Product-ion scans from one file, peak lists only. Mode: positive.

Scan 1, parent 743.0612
197.990 61
198.998 220
335.013 646
352.744 62
471.029 915
491.306 62
491.315 63
607.045 905
622.096 57
743.060 999

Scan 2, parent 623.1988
152.196 53
214.972 80
238.200 56
288.010 51
350.987 903
462.066 51
465.461 53
487.003 999
562.151 59
586.315 54

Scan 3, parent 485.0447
143.855 61
150.998 73
176.818 67
198.998 501
213.013 125
335.013 266
348.053 60
349.029 484
374.821 65
485.045 999

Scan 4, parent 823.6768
236.969 102
236.972 98
443.289 69
491.291 74
511.396 73
543.738 66
595.416 66
621.236 68
720.184 65
823.677 999

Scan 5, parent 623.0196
211.753 61
238.209 111
350.987 277
426.525 63
448.021 59
473.447 60
487.002 379
511.847 62
612.458 65
623.018 999

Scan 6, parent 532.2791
104.108 518
198.816 76
247.293 73
251.085 77
375.827 71
459.472 81
473.205 397
473.227 111
488.822 71
532.279 999

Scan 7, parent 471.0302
197.990 101
198.998 809
334.005 84
335.013 999
336.016 86
471.029 606

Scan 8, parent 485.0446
197.990 91
198.998 929
212.005 121
213.013 454
230.084 76
335.013 694
349.029 833
374.114 66
393.964 70
485.044 999

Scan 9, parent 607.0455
197.990 144
198.998 290
283.943 40
335.013 645
336.016 45
387.310 38
413.698 38
470.021 45
471.029 783
607.045 999

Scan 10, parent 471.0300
197.990 119
198.998 921
335.013 999
336.016 57
471.029 257

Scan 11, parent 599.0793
159.005 999
173.021 410
295.021 105
313.031 89
327.047 310
449.047 428
463.063 487
475.488 97
538.286 89
599.078 775

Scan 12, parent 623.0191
238.189 84
238.192 123
304.268 84
350.987 263
486.048 94
487.003 481
491.271 115
520.736 92
549.113 77
623.018 999

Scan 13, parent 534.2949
104.108 999
105.111 46
162.956 65
340.197 49
383.131 42
398.156 43
474.210 44
475.221 457
531.363 43
534.294 469

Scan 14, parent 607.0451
136.011 36
190.906 36
198.998 153
334.005 43
335.013 320
471.029 455
472.031 46
521.090 35
563.394 36
607.045 999

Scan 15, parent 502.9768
191.224 61
230.946 318
336.386 64
365.314 60
366.006 82
366.961 999
382.976 67
443.252 112
491.265 65
502.977 468

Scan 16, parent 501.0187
120.938 64
161.014 69
214.971 216
228.987 75
299.808 66
350.987 324
365.003 798
472.003 65
480.498 71
501.018 999

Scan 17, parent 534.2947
104.108 511
105.111 76
299.198 51
300.050 50
341.105 57
421.116 51
475.221 298
512.916 52
521.864 50
534.294 999

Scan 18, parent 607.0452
109.078 68
151.853 69
197.990 254
198.998 999
335.013 863
337.893 71
399.389 77
471.029 715
515.278 68
607.045 825

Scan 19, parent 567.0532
159.005 80
292.772 54
295.021 485
313.286 55
386.763 55
398.703 55
431.036 931
432.040 110
436.268 59
567.052 999

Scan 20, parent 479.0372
125.000 425
163.016 999
209.096 348
268.037 341
272.055 318
345.130 342
371.756 326
419.254 475
431.697 338
444.119 324

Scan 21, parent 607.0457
197.990 96
198.998 354
255.252 30
334.005 33
335.013 687
336.016 45
470.021 38
471.029 733
472.032 111
607.045 999

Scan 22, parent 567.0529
113.138 41
159.005 169
295.021 185
302.115 46
376.348 43
431.036 999
520.258 41
541.791 48
558.545 41
567.052 700

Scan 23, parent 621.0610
198.998 223
213.013 77
238.184 76
335.013 331
349.029 210
428.998 70
471.029 245
485.045 511
491.259 66
621.060 999

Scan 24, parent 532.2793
104.108 657
417.658 63
428.480 70
454.332 74
473.205 437
473.226 92
491.252 64
516.432 73
519.609 67
532.279 999

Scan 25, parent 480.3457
104.108 804
116.850 74
170.902 71
216.039 74
229.784 73
237.130 75
268.257 71
278.228 82
296.839 75
480.344 999

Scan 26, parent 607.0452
146.012 50
198.998 195
238.298 73
335.013 358
420.952 53
471.028 423
528.711 50
571.654 55
605.248 55
607.044 999

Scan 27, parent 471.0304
101.950 62
110.952 63
190.895 67
197.990 69
198.998 609
220.062 63
244.764 62
311.347 63
335.013 999
471.029 705

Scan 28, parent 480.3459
104.108 999
144.894 60
184.073 82
192.152 56
208.100 56
305.918 66
319.948 60
346.695 58
421.843 67
480.343 766

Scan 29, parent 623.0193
198.998 37
208.962 33
214.971 234
238.184 33
238.187 37
350.987 999
351.990 41
487.003 384
501.249 36
623.018 96

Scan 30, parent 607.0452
140.068 72
197.990 136
198.998 999
226.094 59
238.303 75
335.013 817
442.722 61
471.029 242
577.051 75
607.044 82

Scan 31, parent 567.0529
123.070 34
159.006 121
241.923 36
255.214 34
281.884 35
295.021 220
411.399 38
431.036 999
432.040 41
567.052 451

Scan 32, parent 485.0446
181.109 48
198.998 96
213.013 86
231.142 48
335.013 521
348.021 61
349.028 588
363.062 51
413.714 66
485.044 999

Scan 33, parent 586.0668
159.005 424
295.021 309
296.024 74
313.031 505
445.327 64
449.047 999
450.050 216
471.247 66
527.252 68
586.066 652

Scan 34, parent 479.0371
125.000 768
148.050 647
163.016 999
235.954 631
242.837 623
264.915 619
308.795 618
400.955 642
438.063 622
479.037 711

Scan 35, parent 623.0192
116.890 47
149.147 53
232.295 51
335.013 50
336.340 47
350.987 385
356.665 49
487.003 640
606.138 51
623.018 999

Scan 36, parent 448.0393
159.005 999
176.008 423
250.876 48
295.021 94
310.995 46
312.023 334
313.031 303
391.910 48
426.806 50
448.039 338

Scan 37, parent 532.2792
104.108 956
162.956 104
220.762 69
253.899 69
301.747 80
418.335 72
451.823 69
473.205 751
519.381 73
532.279 999

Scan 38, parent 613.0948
159.005 117
173.021 434
327.046 87
329.183 80
463.063 93
477.077 258
478.082 75
491.231 76
511.747 77
613.094 999

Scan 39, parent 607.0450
197.990 37
198.998 298
238.289 40
253.817 36
335.013 999
470.021 36
471.029 572
472.032 109
584.478 38
607.045 760

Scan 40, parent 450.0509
148.102 52
159.005 999
160.009 58
169.915 51
295.021 313
313.031 737
314.034 181
349.075 63
355.297 54
450.050 397

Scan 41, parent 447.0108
160.810 58
174.029 58
174.979 210
176.008 76
214.977 60
290.007 67
310.995 999
390.757 57
395.826 60
447.010 601

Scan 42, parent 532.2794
104.108 588
162.956 58
210.885 57
215.758 56
328.295 58
334.250 58
424.912 66
473.205 421
473.226 117
532.278 999

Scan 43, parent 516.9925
104.108 633
105.111 36
146.982 320
311.257 131
366.961 36
456.200 38
457.231 999
458.235 184
462.539 35
516.992 40

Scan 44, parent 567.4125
104.108 95
126.013 51
155.813 55
159.006 107
183.162 52
295.021 228
305.764 54
332.023 54
376.817 62
431.036 999

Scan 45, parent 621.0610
198.998 70
238.195 101
248.791 73
335.013 85
349.029 143
443.127 77
485.045 230
485.995 83
607.066 70
621.060 999

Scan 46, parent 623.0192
198.998 31
200.001 30
213.964 50
214.972 255
350.987 734
351.990 32
487.003 791
491.294 30
563.327 31
623.019 999

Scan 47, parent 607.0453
200.920 76
237.253 91
238.285 83
288.958 85
335.014 471
360.799 74
382.814 72
471.029 556
531.849 80
607.045 999

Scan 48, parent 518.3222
104.108 215
187.968 35
237.765 36
308.998 35
322.232 33
352.338 38
355.343 33
440.959 32
459.248 192
518.321 999

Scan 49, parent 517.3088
104.108 999
146.982 278
230.945 146
244.961 82
366.960 113
430.152 76
457.231 866
458.235 121
459.247 441
517.308 137

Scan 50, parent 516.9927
104.108 735
146.982 139
206.948 116
233.818 117
233.993 116
292.315 123
365.168 125
410.192 125
450.890 126
457.232 999

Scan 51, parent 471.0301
198.998 414
335.013 999
336.016 31
471.029 770

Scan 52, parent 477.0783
163.950 116
173.021 108
256.901 107
297.025 112
327.047 451
337.756 110
414.790 127
454.081 123
461.315 108
477.078 999

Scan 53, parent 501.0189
167.877 58
202.007 63
216.027 59
276.126 60
350.987 315
365.002 690
380.678 71
425.654 70
450.783 63
501.018 999

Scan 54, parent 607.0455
156.845 38
238.283 54
335.013 544
391.977 38
422.667 40
433.186 40
471.029 565
491.274 42
516.711 41
607.044 999

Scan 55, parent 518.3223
104.108 999
146.982 82
184.073 71
439.353 45
458.235 62
459.247 763
459.389 46
460.250 48
474.166 45
518.321 488

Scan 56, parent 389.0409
109.891 36
140.100 43
239.010 135
251.984 38
252.927 157
312.177 36
314.793 34
320.922 34
324.323 35
389.041 999

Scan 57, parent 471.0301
197.990 33
198.998 414
335.013 999
336.016 102
471.029 803

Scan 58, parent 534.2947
104.108 999
139.986 46
304.968 46
415.696 46
430.376 46
474.209 51
475.221 395
476.224 52
500.776 46
534.294 602

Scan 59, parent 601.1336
166.206 36
301.070 360
365.058 42
375.372 38
391.947 37
451.101 999
452.104 63
463.494 37
529.995 38
601.132 252

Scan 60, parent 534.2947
104.108 574
133.935 32
261.850 28
319.027 27
343.389 28
390.734 29
411.791 26
472.417 29
475.221 441
534.295 999

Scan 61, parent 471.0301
177.052 49
198.998 300
240.084 50
274.334 55
335.014 804
336.018 64
340.832 51
357.074 55
422.819 50
471.030 999

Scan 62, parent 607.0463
187.016 51
197.990 55
198.998 272
335.014 999
371.681 49
471.030 551
582.100 52
592.928 50
605.090 51
607.046 560

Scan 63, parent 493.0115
177.134 63
215.070 61
219.972 108
220.979 768
223.171 62
311.348 65
356.995 999
357.998 82
388.461 61
493.011 393

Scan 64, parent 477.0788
124.152 230
172.162 225
241.868 221
337.788 226
358.657 228
381.086 226
413.855 255
430.652 226
434.163 233
477.078 999

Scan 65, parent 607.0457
107.027 64
198.998 568
238.280 101
253.718 62
271.867 65
314.921 63
335.013 999
471.029 437
525.295 73
607.044 305

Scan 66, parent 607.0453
100.037 53
153.153 54
238.281 82
335.013 348
471.029 355
478.050 54
548.845 51
579.097 55
601.354 52
607.045 999

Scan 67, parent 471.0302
197.990 56
198.998 938
254.152 45
335.013 999
336.017 76
381.000 45
429.141 44
438.369 53
457.868 45
471.029 464

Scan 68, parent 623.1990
107.088 51
214.971 61
260.830 50
265.829 60
350.987 999
459.197 57
487.003 639
523.006 57
523.047 51
616.437 50

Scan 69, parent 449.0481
159.006 189
176.008 47
177.073 45
208.100 43
211.935 42
295.021 52
313.031 409
364.357 54
399.227 50
449.047 999

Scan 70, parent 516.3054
104.108 750
146.982 227
241.881 56
283.802 52
305.188 52
311.257 80
404.210 51
457.232 955
491.267 59
516.305 999

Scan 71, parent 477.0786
117.879 675
118.156 619
126.115 612
158.166 689
163.016 774
282.882 667
314.012 669
319.251 613
352.421 617
477.078 999

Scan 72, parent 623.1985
214.971 152
350.987 999
351.990 81
487.002 731
488.006 36

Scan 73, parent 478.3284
101.026 28
163.016 28
197.003 28
229.165 25
267.709 25
334.135 35
419.254 30
451.166 26
452.719 29
478.328 999

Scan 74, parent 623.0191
214.971 198
238.182 50
291.188 38
335.013 41
336.016 39
350.987 999
351.990 37
427.233 38
487.002 798
623.018 836

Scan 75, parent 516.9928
104.108 584
146.982 525
204.012 61
271.142 61
311.257 205
380.976 90
399.352 70
457.231 999
458.235 278
476.196 59

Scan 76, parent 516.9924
104.108 882
140.972 94
231.077 96
296.882 103
430.307 115
448.948 99
457.231 999
458.235 183
491.238 94
511.917 105

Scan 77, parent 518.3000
104.108 999
146.982 250
233.028 55
313.273 99
399.181 54
420.011 62
458.235 62
459.247 899
485.691 58
491.911 57

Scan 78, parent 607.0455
197.990 293
198.998 912
301.016 64
335.013 999
356.818 69
471.029 557
491.153 83
546.509 67
552.938 68
607.045 507

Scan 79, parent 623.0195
213.964 58
214.971 207
238.153 50
349.979 63
350.987 795
351.990 63
486.047 48
487.002 785
488.006 62
623.018 999

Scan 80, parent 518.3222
104.108 999
134.180 58
140.078 60
146.982 191
224.776 59
301.241 56
313.273 86
458.235 80
459.247 767
518.320 121

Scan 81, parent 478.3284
108.991 37
127.001 38
294.311 38
311.049 37
320.952 37
328.722 36
338.393 39
357.212 42
468.013 36
478.328 999

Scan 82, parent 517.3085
104.108 999
146.982 295
230.946 69
244.961 96
366.961 70
380.977 163
457.232 550
458.235 326
459.247 428
517.308 340

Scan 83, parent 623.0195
213.964 52
214.972 140
238.155 34
349.979 43
350.987 562
351.990 35
486.047 38
487.003 839
488.006 43
623.019 999

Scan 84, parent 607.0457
132.159 53
198.998 275
238.289 75
238.292 50
332.173 48
335.013 999
470.021 49
471.029 970
512.857 57
607.045 523

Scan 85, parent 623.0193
238.151 60
238.154 53
316.375 53
344.150 54
350.987 999
487.003 734
488.006 54
488.202 58
528.690 50
623.019 537

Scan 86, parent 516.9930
104.108 654
105.111 94
146.982 110
286.128 89
380.977 395
396.781 84
428.122 86
457.232 999
458.234 101
516.992 280

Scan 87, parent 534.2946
100.914 23
104.108 603
250.859 22
369.745 24
463.491 22
475.221 369
491.195 26
498.386 27
524.639 22
534.295 999

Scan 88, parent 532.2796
104.108 999
162.956 70
183.152 68
184.074 90
197.066 67
299.821 68
451.826 77
464.926 77
473.205 631
532.279 848

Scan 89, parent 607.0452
197.990 107
198.998 458
238.283 60
240.194 56
335.013 999
471.029 507
489.526 54
498.319 58
502.431 58
607.044 316

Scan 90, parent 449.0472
159.005 357
176.008 53
216.939 46
249.720 48
295.021 82
312.023 48
313.031 450
359.963 52
419.198 48
449.047 999

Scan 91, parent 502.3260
104.108 102
156.838 71
203.163 67
230.945 142
275.958 69
366.961 510
383.156 66
398.246 72
443.252 375
502.326 999

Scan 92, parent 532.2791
104.108 422
162.956 70
210.961 50
275.088 45
328.141 50
387.844 45
432.202 46
473.205 351
473.226 56
532.279 999

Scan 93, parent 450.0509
120.112 53
159.006 999
160.009 100
177.016 193
295.021 62
313.027 63
313.031 498
374.304 55
375.817 55
450.050 350

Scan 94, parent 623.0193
128.125 64
214.972 283
238.159 90
241.007 64
337.966 64
350.987 914
421.269 64
487.003 843
541.347 67
623.019 999

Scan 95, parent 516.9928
104.108 951
179.015 121
198.138 120
366.961 482
373.255 115
380.976 420
394.823 125
457.231 999
458.235 156
516.992 203

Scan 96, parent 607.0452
197.990 122
198.998 644
257.853 33
315.787 38
334.005 32
335.013 999
471.029 346
575.657 34
580.523 33
607.044 124

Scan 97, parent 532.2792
104.108 312
139.140 33
229.154 31
368.862 30
413.058 30
441.146 34
473.206 184
473.225 54
497.946 33
532.279 999

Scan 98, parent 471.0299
164.173 33
167.008 32
177.178 33
197.990 121
198.998 664
335.013 999
401.435 36
431.369 37
434.950 35
471.029 496

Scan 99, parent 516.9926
104.108 617
146.982 310
163.814 43
311.257 216
315.217 40
417.792 43
457.231 999
458.234 304
466.525 41
501.854 40

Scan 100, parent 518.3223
104.108 296
135.993 43
207.147 44
435.668 42
459.247 314
467.035 44
491.335 47
492.082 44
501.727 48
518.320 999

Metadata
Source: Bathymodiolus puteoserpentis
Study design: On-tissue MALDI imaging MS/MS of cryosections from the deep-sea mussel Bathymodiolus puteoserpentis and its intracellular symbiotic bacteria. The assay supports annotation of host and symbiont metabolites within the metaFISH spatial metabolomics pipeline. No treatment groups are compared.
Method: AP-MALDI imaging, DHB matrix, positive mode
Project: MetaboLights MTBLS805 - GNPS Spatial metabolomics of in situ, host-microbe interactions (On-tissue MALDI imaging MS/MS assay)
Accession: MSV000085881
